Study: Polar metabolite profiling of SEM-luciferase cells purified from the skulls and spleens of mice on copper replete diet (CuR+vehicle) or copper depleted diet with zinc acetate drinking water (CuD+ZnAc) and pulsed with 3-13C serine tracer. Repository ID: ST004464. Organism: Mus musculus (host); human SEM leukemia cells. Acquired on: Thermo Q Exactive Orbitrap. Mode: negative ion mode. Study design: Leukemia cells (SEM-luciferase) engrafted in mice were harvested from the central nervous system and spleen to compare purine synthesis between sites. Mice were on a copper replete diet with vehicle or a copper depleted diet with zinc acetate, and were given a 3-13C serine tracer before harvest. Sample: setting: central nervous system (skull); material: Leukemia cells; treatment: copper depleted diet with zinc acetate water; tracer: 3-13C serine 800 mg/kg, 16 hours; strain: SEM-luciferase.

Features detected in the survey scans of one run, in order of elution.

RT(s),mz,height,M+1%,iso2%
728,307.990,3.1e5,-,-
729,124.004,4.1e5,-,-
730,85.030,2.4e6,-,-
730,336.329,5.2e5,-,-
730,397.966,4.3e5,-,-
730,258.985,4.0e5,-,-
730,182.059,3.4e5,-,-
730,340.062,3.3e5,-,-
730,109.003,2.4e5,-,-
731,369.001,5.3e5,-,-
731,161.046,5.1e5,-,-
731,116.072,4.1e5,-,-
731,73.030,3.8e5,-,-
731,410.961,2.8e5,-,-
731,136.990,2.0e5,-,-
733,381.050,1.3e6,-,-
733,78.959,9.1e5,-,-
733,319.032,8.8e5,-,-
733,337.043,8.5e5,-,-
733,461.059,6.6e5,-,-
733,259.047,6.3e5,-,-
733,267.073,5.0e5,-,-
733,80.012,3.6e5,-,-
733,202.073,3.0e5,-,-
733,380.053,2.9e5,-,-
733,130.999,2.3e5,-,-
734,197.998,2.4e6,-,-
734,339.058,1.6e6,-,-
734,349.043,6.5e5,-,-
734,208.536,3.9e5,-,-
734,138.990,2.7e5,-,-
734,346.057,2.6e5,-,-
734,184.986,2.6e5,-,-
734,124.008,2.5e5,-,-
734,385.064,2.5e5,-,-
734,201.041,2.2e5,-,-
735,304.080,1.6e6,-,-
735,83.014,6.4e5,-,-
735,484.050,6.0e5,-,-
735,286.069,3.8e5,-,-
735,287.042,2.2e5,-,-
735,112.052,2.2e5,-,-
735,251.042,1.8e5,-,-
736,116.983,2.2e6,-,-
736,191.029,4.6e5,-,-
736,170.996,2.3e5,-,-
737,383.048,4.0e5,-,-
737,180.060,2.4e5,-,-
737,191.034,1.7e5,-,-
737,506.993,1.7e5,-,-
737,139.023,1.5e5,-,-
740,247.047,1.8e5,-,-
740,202.036,1.6e5,-,-
741,191.011,5.0e5,-,-
741,191.012,4.8e5,-,-
741,213.002,2.4e5,-,-
742,288.918,7.1e5,-,-
742,191.029,5.4e5,-,-
742,103.004,4.5e5,-,-
742,210.541,3.2e5,-,-
742,207.052,1.6e5,-,-
742,87.020,1.5e5,-,-
744,198.000,2.9e5,-,-
744,143.035,1.9e5,-,-
745,293.998,2.8e5,-,-
745,249.026,1.7e5,-,-
745,327.181,1.6e5,-,-
747,422.089,1.7e6,15,-
747,427.941,1.6e5,-,-
748,116.960,1.7e5,-,-
748,175.033,1.6e5,-,-
749,112.988,7.8e5,-,-
749,291.037,1.9e5,-,-
749,237.078,1.6e5,-,-
749,431.048,1.5e5,-,-
750,199.008,9.7e5,16,-
750,341.074,4.0e5,-,-
750,118.942,3.9e5,-,-
750,190.036,2.2e5,-,-
750,175.016,2.0e5,-,-
750,171.988,1.6e5,-,-
750,179.036,1.5e5,-,-
751,118.999,2.0e5,-,-
751,158.994,1.6e5,-,-
751,158.010,1.4e5,-,-
752,261.026,3.8e5,-,-
752,838.494,3.3e5,-,-
752,142.028,1.6e5,-,-
754,172.026,2.4e6,8,-
754,169.015,6.8e5,-,-
754,184.062,3.2e5,-,-
754,392.049,3.2e5,-,-
755,125.025,1.7e6,-,-
755,211.002,3.8e5,-,-
755,97.030,1.8e5,-,-
755,128.041,1.6e5,-,-
755,268.047,1.5e5,-,-
755,410.928,1.4e5,-,-
756,101.025,4.2e6,-,-
756,312.037,3.3e6,15,-
